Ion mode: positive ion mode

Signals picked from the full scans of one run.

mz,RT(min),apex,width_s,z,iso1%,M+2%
88.023,1.02,1.1e4,1,-,-,-
318.878,1.02,1.1e4,2,-,-,-
280.096,1.02,9.3e3,2,-,-,-
350.834,1.02,8.5e3,1,-,-,-
100.112,1.02,7.9e3,2,-,-,-
368.846,1.02,6.4e3,3,-,-,-
199.188,1.02,4.2e3,71,-,-,-
358.929,1.02,3.8e3,2,-,-,-
216.950,1.02,3.7e3,3,-,-,-
428.000,1.02,3.5e3,2,-,-,-
250.940,1.02,3.1e3,1,-,-,-
302.041,1.02,2.9e3,2,-,-,-
101.950,1.02,2.4e3,78,-,-,-
275.090,1.03,5.6e3,2,-,-,-
158.961,1.03,5.4e3,38,-,-,-
300.006,1.03,5.0e3,3,-,-,-
359.041,1.03,4.4e3,3,-,-,-
234.065,1.03,3.6e3,3,-,-,-
233.046,1.03,3.2e3,3,-,-,-
292.080,1.03,3.1e3,4,-,-,-
327.053,1.03,3.0e3,4,-,-,-
238.039,1.03,2.0e3,3,-,-,-
86.096,1.03,6.8e3,3,-,-,-
318.017,1.03,2.7e3,4,-,-,-
200.077,1.03,2.3e3,3,-,-,-
343.064,1.03,2.0e3,4,-,-,-
189.052,1.05,2.1e3,2,-,-,-
307.084,1.08,4.9e3,5,2,26,-
357.074,1.08,3.6e3,3,-,-,-
326.055,1.08,2.3e3,3,2,31,-
282.903,1.09,3.1e3,1,-,-,-
218.977,1.10,2.7e3,4,-,-,-
173.000,1.11,4.1e3,40,-,-,-
165.049,1.11,3.3e3,3,-,-,-
146.975,1.12,2.3e3,28,-,-,-
331.998,1.12,2.1e3,3,-,-,-
189.007,1.12,5.8e3,3,-,-,-
216.083,1.12,2.7e3,7,-,-,-
236.986,1.13,3.3e3,5,-,-,-
271.913,1.14,2.5e3,2,-,-,-
254.997,1.14,4.4e3,7,-,-,-
279.907,1.14,2.7e3,4,-,-,-
239.966,1.15,4.4e3,15,-,-,-
282.903,1.15,3.0e3,2,-,-,-
261.898,1.15,2.3e3,112,-,-,-
220.166,1.15,2.7e3,16,1,20,-
263.928,1.16,3.5e3,31,-,-,-
215.092,1.17,7.1e3,135,-,-,-
279.910,1.17,2.9e3,8,-,-,-
322.970,1.17,2.3e3,21,-,-,-
271.916,1.18,3.1e3,4,-,-,-
357.079,1.19,3.9e3,15,-,-,-
175.047,1.19,2.5e3,5,-,-,-
275.987,1.20,3.3e3,21,-,-,-
218.974,1.20,2.9e3,11,-,-,-
403.915,1.20,2.1e3,3,-,-,-
255.945,1.20,1.2e4,15,-,-,-
231.907,1.22,4.7e3,19,-,-,-
279.907,1.22,3.0e3,3,-,-,-
216.083,1.22,2.7e3,4,-,-,-
308.955,1.23,3.9e3,30,-,-,-
230.889,1.24,3.0e3,61,-,-,-
216.950,1.24,2.0e3,27,-,-,-
167.549,1.24,2.1e3,46,-,-,-
220.166,1.25,2.9e3,3,-,-,-
282.903,1.26,3.3e3,9,1,19,-
271.916,1.26,3.0e3,6,-,-,-
254.997,1.26,4.6e3,9,-,-,-
184.003,1.26,3.8e3,35,-,-,-
325.915,1.26,3.6e3,18,-,-,-
157.028,1.27,2.0e3,37,-,-,-
182.985,1.28,3.0e3,49,-,-,-
290.086,1.28,1.3e4,5,1,11,-
271.920,1.28,3.2e3,3,-,-,-
220.169,1.28,2.9e3,5,-,-,-
255.942,1.29,1.2e4,2,-,-,-
218.151,1.29,1.1e4,39,-,-,-
218.974,1.29,2.7e3,10,-,-,-
279.907,1.31,3.0e3,8,-,-,-
307.907,1.31,2.5e3,26,-,-,-
156.041,1.32,3.4e3,37,-,-,-
241.995,1.33,2.9e3,11,-,-,-
289.926,1.33,7.0e3,88,-,-,-
275.984,1.33,3.3e3,7,-,-,-
112.006,1.33,2.7e3,41,-,-,-
186.034,1.34,2.1e3,22,-,-,-
257.979,1.35,1.3e4,3,-,-,-
216.089,1.35,2.5e3,4,-,-,-
255.000,1.35,4.3e3,2,-,-,-
257.975,1.36,1.4e4,13,-,-,-
282.907,1.36,3.2e3,4,-,-,-
259.974,1.36,2.5e3,18,-,-,-
218.151,1.37,1.2e4,11,-,-,-
147.989,1.37,3.9e3,114,-,-,-
272.933,1.37,4.9e3,34,-,-,-
274.965,1.38,5.4e3,21,-,-,-
254.997,1.39,4.5e3,8,-,-,-
255.945,1.40,1.2e4,13,-,-,-
279.910,1.41,2.9e3,2,-,-,-
160.107,1.41,2.3e3,4,-,-,-
357.080,1.43,3.9e3,20,-,-,-
259.977,1.43,2.3e3,3,-,-,-
322.971,1.43,2.2e3,11,-,-,-
403.913,1.43,2.2e3,32,1,43,-
257.979,1.44,1.4e4,3,-,-,-
218.977,1.44,2.5e3,1,-,-,-
216.086,1.44,2.9e3,9,-,-,-
275.987,1.45,3.3e3,12,-,-,-
307.907,1.45,2.3e3,19,-,-,-
282.907,1.45,2.9e3,3,-,-,-
257.979,1.49,1.3e4,6,-,-,-
279.907,1.49,2.6e3,4,-,-,-
306.078,1.50,6.2e3,3,-,-,-
229.152,1.50,3.1e3,6,-,-,-
279.910,1.50,2.7e3,6,-,-,-
237.989,1.50,2.4e3,7,-,-,-
322.054,1.50,2.4e3,7,-,-,-
269.086,1.50,3.8e3,6,-,-,-
353.040,1.51,1.4e4,6,-,-,-
152.056,1.51,1.4e4,6,1,7,-
220.999,1.51,1.0e4,6,-,-,-
306.081,1.51,6.5e3,6,-,-,-
371.050,1.51,4.9e3,6,-,-,-
429.066,1.51,4.7e3,6,-,-,-
255.000,1.51,4.1e3,3,-,-,-
193.004,1.51,3.4e3,8,-,-,-
119.035,1.51,3.3e3,5,-,-,-
293.071,1.51,2.9e3,5,-,-,-
159.027,1.51,9.3e3,7,-,-,-
154.020,1.51,2.2e3,6,-,-,-
370.029,1.51,2.0e3,6,-,-,-
198.941,1.52,1.4e4,1,-,-,-
77.039,1.52,1.2e4,1,-,-,-
318.879,1.52,1.1e4,2,-,-,-
280.098,1.52,9.7e3,2,-,-,-
350.836,1.52,9.3e3,3,-,-,-
231.908,1.52,8.4e3,23,-,-,-
220.874,1.52,7.1e3,2,-,-,-
100.112,1.52,5.8e3,2,-,-,-
467.022,1.52,4.3e3,1,-,-,-
458.857,1.52,4.0e3,3,-,-,-
427.999,1.52,3.2e3,1,-,-,-
301.918,1.52,2.6e3,2,-,-,-
132.903,1.52,2.3e3,210,-,-,-
621.124,1.52,2.1e3,3,-,-,-
256.951,1.52,2.1e3,5,-,-,-
250.941,1.52,2.0e3,2,-,-,-
412.076,1.53,5.7e3,6,-,-,-
169.048,1.53,4.6e3,5,-,-,-
482.996,1.53,3.1e3,6,-,-,-
185.559,1.53,4.2e3,77,-,-,-
184.000,1.54,3.2e3,3,-,-,-
259.974,1.54,2.3e3,7,-,-,-
216.083,1.55,3.1e3,4,-,-,-
301.076,1.59,2.4e3,12,-,-,-
322.966,1.59,2.2e3,8,-,-,-
191.939,1.60,2.0e3,122,-,-,-
231.904,1.60,4.3e3,3,-,-,-
236.986,1.60,3.2e3,2,-,-,-
254.997,1.61,5.0e3,6,-,-,-
282.903,1.61,2.9e3,10,-,-,-
279.907,1.62,2.8e3,6,-,-,-
420.903,1.63,2.2e3,70,-,-,-
255.945,1.63,1.2e4,9,-,-,-
146.975,1.64,2.1e3,22,-,-,-
325.919,1.65,3.1e3,11,-,-,-
357.076,1.66,4.1e3,41,-,-,-
263.928,1.67,3.5e3,31,-,-,-
282.907,1.68,3.0e3,7,-,-,-
157.104,1.70,2.8e3,4,-,-,-
216.083,1.70,2.7e3,3,-,-,-
322.970,1.70,2.3e3,17,-,-,-
204.045,1.71,4.8e3,85,-,-,-
188.057,1.71,3.2e3,61,-,-,-
325.915,1.71,3.2e3,29,-,-,-
189.053,1.71,3.1e3,36,-,-,-
259.974,1.71,2.5e3,5,-,-,-
145.001,1.72,6.0e3,72,-,-,-
108.536,1.72,5.9e3,78,-,-,-
338.948,1.72,4.2e3,58,-,-,-
349.980,1.72,2.2e3,57,-,-,-
79.018,1.72,1.3e4,100,-,-,-
130.016,1.72,4.3e3,91,-,-,-
275.987,1.72,3.6e3,19,-,-,-
171.992,1.72,3.4e3,89,-,-,-
258.979,1.72,3.3e3,42,-,-,-
118.122,1.74,1.1e4,51,1,8,-
254.997,1.74,5.2e3,16,-,-,-
239.966,1.74,4.4e3,6,-,-,-
308.955,1.74,4.1e3,47,-,-,-
178.997,1.74,2.5e3,155,-,-,-
279.907,1.75,2.8e3,3,-,-,-
162.007,1.75,6.7e3,119,-,-,-
100.548,1.75,2.2e3,90,-,-,-
216.086,1.77,2.5e3,5,-,-,-
291.964,1.78,4.6e3,83,-,-,-
282.903,1.78,3.0e3,3,-,-,-
271.920,1.78,2.6e3,2,-,-,-
250.080,1.79,3.7e3,4,1,15,-
272.021,1.79,2.3e3,2,-,-,-
